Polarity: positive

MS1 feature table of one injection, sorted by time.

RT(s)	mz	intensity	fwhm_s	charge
235	112.957	1.4e1	3	-
235	177.059	1.0e1	4	-
236	209.153	4.1e1	5	-
236	551.133	2.0e1	3	-
236	666.081	1.8e1	4	-
236	635.139	1.1e1	4	-
237	667.087	2.4e1	3	-
237	128.952	4.9e1	58	-
237	111.987	1.5e1	6	-
237	115.964	1.3e1	7	-
239	757.213	2.8e1	3	-
239	159.965	1.3e1	5	-
239	179.071	1.1e1	3	-
240	553.160	1.9e1	4	1
240	102.094	9.7e0	13	-
240	145.936	9.2e0	3	-
240	535.147	9.1e0	5	-
240	111.979	1.5e1	5	-
241	582.164	1.6e1	4	-
242	186.959	3.2e1	21	-
243	112.956	1.1e1	7	-
243	652.798	3.4e1	3	2
243	610.130	1.3e1	3	-
244	114.973	1.3e1	7	-
244	117.933	9.8e0	3	-
244	110.018	9.4e0	5	-
245	618.564	2.4e1	4	-
245	901.634	1.4e1	2	-
245	246.188	1.1e1	2	-
245	617.083	9.1e0	4	-
245	330.547	3.1e1	3	-
245	310.035	2.9e1	2	-
245	280.028	1.4e1	4	-
246	591.601	3.6e1	4	-
246	667.084	2.4e1	3	-
246	708.056	1.7e1	3	-
246	158.007	1.5e1	11	-
247	186.956	3.4e1	11	-
247	340.070	2.6e1	5	-
247	727.217	1.5e1	4	-
248	111.982	2.2e1	13	-
248	110.014	1.2e1	3	-
248	139.023	1.0e1	13	-
248	115.966	1.5e1	11	-
249	114.971	1.5e1	4	-
249	169.978	1.4e1	6	-
249	145.933	1.3e1	5	-
249	159.104	1.7e1	2	-
249	159.966	1.1e1	13	-
250	492.105	2.0e1	4	-
251	618.062	4.4e1	3	-
251	619.078	3.4e1	4	-
251	625.168	8.1e0	4	-
251	1183.229	1.9e1	2	-
251	604.098	1.2e1	3	-
251	584.123	1.1e1	4	-
252	339.070	1.8e1	2	-
252	549.126	1.4e1	5	-
253	154.991	1.4e1	5	-
253	141.957	4.1e1	8	-
254	617.137	2.9e1	4	-
254	577.155	1.5e1	2	-
254	716.021	9.1e0	3	-
255	330.238	1.5e1	3	-
255	145.936	1.4e1	8	-
256	128.952	4.3e1	5	-
256	158.001	1.7e1	6	-
256	112.961	1.1e1	6	-
256	110.019	1.1e1	10	-
257	171.996	1.2e1	3	-
258	633.119	1.9e1	4	-
258	599.190	3.8e1	3	-
258	529.044	3.3e1	3	-
258	1245.241	2.2e1	3	-
259	651.083	3.6e1	3	-
259	325.038	1.6e1	3	-
259	114.970	1.1e1	9	-
260	594.159	1.5e1	3	-
260	186.958	3.3e1	12	-
260	111.985	1.8e1	9	-
261	100.507	1.2e1	10	-
261	171.990	1.2e1	4	-
261	611.152	9.1e0	4	-
262	141.960	4.3e1	62	-
263	110.019	1.5e1	6	-
263	156.970	1.1e1	3	-
264	600.264	2.4e1	4	-
264	525.285	2.3e1	3	-
264	403.164	1.9e1	5	-
264	112.016	1.3e1	20	-
264	568.215	5.1e1	4	1
264	105.035	4.6e1	3	-
264	614.271	4.6e1	2	-
264	520.330	2.5e1	4	-
264	592.206	2.2e1	4	-
264	112.020	1.5e1	6	-
264	617.135	9.1e0	3	-
265	117.934	1.2e1	4	-
265	669.148	1.0e1	2	-
265	578.140	8.1e0	5	-
266	682.103	1.5e1	3	-
266	577.153	1.4e1	5	-
266	677.104	1.1e1	5	-
266	663.125	1.4e1	3	-
266	332.060	1.0e1	3	-
267	625.938	1.9e1	4	-
267	633.061	1.0e1	3	-
268	634.065	5.0e1	4	-
268	112.959	1.2e1	5	-
268	634.056	4.9e1	3	-
268	635.063	3.6e1	3	-
268	588.049	2.1e1	2	-
270	581.147	5.1e1	3	1
270	115.970	1.0e1	3	-
271	482.237	4.2e1	3	-
271	111.020	3.6e1	21	-
272	186.962	2.8e1	4	-
272	156.968	9.1e0	6	-
273	569.311	2.0e1	2	-
273	100.506	9.1e0	3	-
274	111.985	2.1e1	9	-
274	110.016	1.2e1	3	-
274	130.009	9.1e0	3	-
276	535.133	2.2e1	5	-
276	100.509	1.3e1	6	-
276	610.190	2.2e1	5	-
276	112.964	1.0e1	5	-
277	186.957	4.2e1	7	-
277	145.931	1.5e1	4	-
277	171.995	1.2e1	3	-
278	577.154	1.3e1	5	-
280	285.129	1.6e1	3	-
280	543.187	4.4e1	2	-
281	311.125	4.3e1	2	-
281	757.200	1.6e1	3	-
282	608.377	1.4e1	4	-
283	110.018	1.5e1	10	-
283	470.119	2.5e1	5	-
283	916.233	2.3e1	3	-
283	112.017	1.7e1	14	-
285	114.970	1.4e1	6	-
286	139.020	9.1e0	6	-
287	112.014	1.6e1	3	-
288	156.970	9.1e0	4	-
288	158.002	1.5e1	6	-
289	115.964	1.6e1	8	-
290	111.982	1.8e1	6	-
290	655.182	2.5e1	2	-
291	112.960	1.6e1	4	-
291	143.963	1.0e1	4	-
292	823.201	4.4e1	3	-
292	595.177	2.6e1	4	-
292	763.184	1.9e1	3	-
292	1006.181	9.1e0	3	-
293	576.061	1.8e1	4	-
293	186.961	3.3e1	5	-
293	500.119	2.2e1	4	-
293	648.076	1.2e1	3	-
294	825.127	3.9e1	3	-
294	773.844	1.3e1	3	-
294	110.018	1.3e1	7	-
295	158.005	1.6e1	14	-
295	143.967	9.1e0	6	-
296	677.188	2.9e1	4	-
296	169.977	1.3e1	13	-
296	111.984	2.2e1	13	-
296	130.009	1.1e1	3	-
297	171.996	1.1e1	4	-
298	100.507	1.2e1	13	-
300	114.968	1.1e1	10	-
300	671.186	2.5e1	3	-
302	145.931	1.4e1	4	-
302	771.214	9.1e0	4	-
303	110.017	1.5e1	10	-
304	112.956	1.0e1	7	-
304	610.183	2.4e1	3	-
305	115.963	1.7e1	8	-
305	100.508	1.2e1	6	-
305	139.025	1.1e1	11	-
306	653.161	3.1e1	4	-
306	159.959	1.1e1	5	-
306	559.132	1.0e1	5	-
307	186.957	4.3e1	22	-
307	447.187	3.2e1	3	-
307	307.102	1.1e1	3	-
307	141.961	4.1e1	19	-
307	156.968	9.1e0	3	-
309	569.184	2.9e1	4	-
310	801.227	3.2e1	3	-
310	156.966	1.2e1	6	-
311	154.994	1.4e1	6	-
312	607.151	1.0e1	3	-
313	477.278	2.9e1	4	-
313	139.991	9.1e0	3	-
314	111.984	2.2e1	6	-
314	100.507	9.1e0	6	-
316	169.980	1.5e1	5	-
317	145.933	1.5e1	12	-
318	186.958	4.1e1	21	-
318	1531.311	2.0e1	3	-
